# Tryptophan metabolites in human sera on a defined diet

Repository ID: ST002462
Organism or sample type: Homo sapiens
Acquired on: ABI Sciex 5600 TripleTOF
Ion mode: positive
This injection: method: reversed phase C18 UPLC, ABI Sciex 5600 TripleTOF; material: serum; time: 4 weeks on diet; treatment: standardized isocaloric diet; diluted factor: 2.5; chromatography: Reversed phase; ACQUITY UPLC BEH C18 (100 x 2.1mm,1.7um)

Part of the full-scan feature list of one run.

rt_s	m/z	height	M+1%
30	81.943	3.3e1	-
32	243.910	6.3e1	-
35	163.091	1.7e2	-
35	271.295	1.7e2	-
35	177.075	1.3e2	-
35	270.309	1.2e2	-
35	172.113	1.1e2	-
35	170.098	1.0e2	-
35	179.125	1.0e2	-
35	297.292	8.9e1	-
35	143.093	8.3e1	-
35	221.176	8.0e1	-
35	165.077	8.0e1	-
35	137.144	7.9e1	-
35	117.969	7.6e1	-
35	242.282	6.7e1	-
35	155.016	5.7e1	-
35	191.126	5.2e1	-
35	113.070	5.1e1	-
35	181.142	4.7e1	-
37	84.966	7.1e2	-
37	161.029	3.7e2	-
37	56.968	3.2e2	-
37	125.997	1.3e2	-
37	175.062	5.0e1	-
39	182.981	2.7e2	-
42	275.923	4.0e2	-
42	253.939	2.7e2	-
42	225.939	1.8e2	-
42	133.111	1.6e2	-
42	129.065	1.1e2	-
42	124.096	6.5e1	-
42	211.164	5.1e1	-
44	413.316	5.1e2	33
44	287.103	3.3e2	-
44	492.946	3.0e2	-
44	449.066	2.6e2	-
44	331.185	1.6e2	-
44	393.344	1.3e2	-
44	351.141	1.3e2	-
44	215.148	1.2e2	-
44	205.178	8.1e1	-
44	377.136	6.2e1	-
46	335.165	6.3e2	18
46	239.115	1.7e2	-
46	185.061	1.4e2	-
46	394.132	9.9e1	-
46	203.170	9.4e1	-
46	172.075	7.0e1	-
48	299.235	3.1e2	-
48	268.059	1.9e2	-
51	161.145	3.7e2	-
53	177.079	7.6e2	-
53	178.077	6.0e2	-
53	472.051	6.0e2	-
53	404.054	5.7e2	-
53	491.096	5.4e2	-
53	169.112	5.3e2	-
53	395.086	4.8e2	-
53	393.131	4.4e2	-
53	343.065	4.1e2	-
53	122.936	4.1e2	-
53	205.114	4.0e2	-
53	235.083	3.6e2	-
53	158.484	3.6e2	-
53	179.109	3.6e2	-
53	207.073	3.4e2	-
53	176.954	2.9e2	-
53	389.329	2.8e2	-
53	309.203	2.6e2	-
53	214.079	2.2e2	-
53	245.074	2.2e2	-
53	90.704	1.8e2	-
53	216.038	1.6e2	-
53	108.958	1.6e2	-
53	242.189	1.3e2	-
53	239.188	1.1e2	-
58	298.087	7.1e2	-
58	182.097	6.5e2	-
58	168.080	3.9e2	-
58	177.106	2.1e2	-
60	138.066	8.1e2	-
60	85.034	4.3e2	-
60	212.126	2.6e2	-
60	183.095	1.2e2	-
62	234.008	6.6e2	-
62	145.064	6.4e2	-
62	204.107	3.7e2	-
62	278.117	1.6e2	-
62	349.100	1.2e2	-
62	381.324	6.4e1	-
65	148.111	3.3e2	-
65	341.138	3.3e2	-
67	142.062	3.5e2	-
67	114.065	3.2e2	-
67	215.163	1.9e2	-
67	99.052	1.7e2	-
67	199.128	1.2e2	-
67	189.976	1.0e2	-
67	117.064	9.7e1	-
69	68.016	5.9e2	-
69	178.104	5.1e2	-
69	156.091	4.4e2	-
69	96.968	4.0e2	-
69	130.978	3.9e2	-
69	173.109	3.2e2	-
69	112.965	3.1e2	-
69	139.052	2.5e2	-
69	266.085	2.3e2	-
69	159.042	2.0e2	-
69	279.124	1.5e2	-
69	142.099	1.5e2	-
69	141.177	8.3e1	-
69	155.195	6.7e1	-
71	115.061	2.2e2	-
71	225.283	2.0e2	-
74	204.086	5.3e2	-
74	148.057	1.9e2	-
74	121.076	1.1e2	-
74	193.141	9.5e1	-
76	256.159	7.7e2	-
76	291.104	6.6e2	-
76	113.044	6.1e2	-
76	96.052	2.1e2	-
76	171.094	2.0e2	-
76	203.163	1.5e2	-
76	258.992	1.0e2	-
76	115.096	9.0e1	-
78	241.279	1.2e2	-
78	156.081	1.1e2	-
78	270.311	6.6e1	-
78	56.015	3.1e1	-
81	215.038	2.0e2	-
81	154.100	1.8e2	-
81	111.017	1.2e2	-
81	195.141	9.4e1	-
81	97.036	5.6e1	-
83	253.146	3.4e2	-
83	156.117	5.0e1	-
83	213.147	3.9e1	-
85	131.705	1.3e2	-
85	292.105	9.7e1	-
85	180.086	9.5e1	-
85	98.105	7.4e1	-
88	295.194	6.3e1	-
88	146.074	2.9e1	-
90	152.071	2.4e2	-
90	231.109	2.4e2	-
90	180.122	1.5e2	-
90	181.071	1.5e2	-
90	198.145	9.1e1	-
90	125.108	6.4e1	-
90	281.084	4.5e1	-
92	101.031	6.9e1	-
94	339.212	1.7e2	-
94	139.015	1.4e2	-
94	129.030	1.3e2	-
94	134.080	5.0e1	-
94	73.033	2.8e1	-
97	182.082	4.8e1	-
99	183.124	8.5e1	-
99	175.058	7.1e1	-
99	109.073	5.5e1	-
99	160.148	5.3e1	-
99	182.138	5.0e1	-
99	118.133	4.0e1	-
99	185.148	3.3e1	-
101	276.176	8.0e2	27
101	136.053	3.8e2	-
101	169.114	3.5e2	-
101	154.065	2.4e2	-
101	203.075	2.3e2	-
101	215.040	2.0e2	-
101	201.978	1.4e2	-
101	197.115	1.2e2	-
101	194.139	1.1e2	-
101	185.113	1.1e2	-
101	193.144	9.5e1	-
101	115.048	9.3e1	-
101	211.167	9.0e1	-
101	147.094	8.7e1	-
101	170.115	8.5e1	-
101	179.125	7.9e1	-
101	221.176	7.4e1	-
101	199.100	7.0e1	-
101	84.088	6.8e1	-
101	100.120	6.5e1	-
101	156.078	5.4e1	-
101	164.085	5.3e1	-
101	146.952	5.3e1	-
101	97.073	5.2e1	-
101	145.149	4.5e1	-
101	123.128	4.1e1	-
101	115.086	4.0e1	-
101	223.192	2.8e1	-
104	87.050	1.4e2	-
104	206.139	1.3e2	-
104	202.128	7.8e1	-
104	278.255	6.2e1	-
104	130.134	2.7e1	-
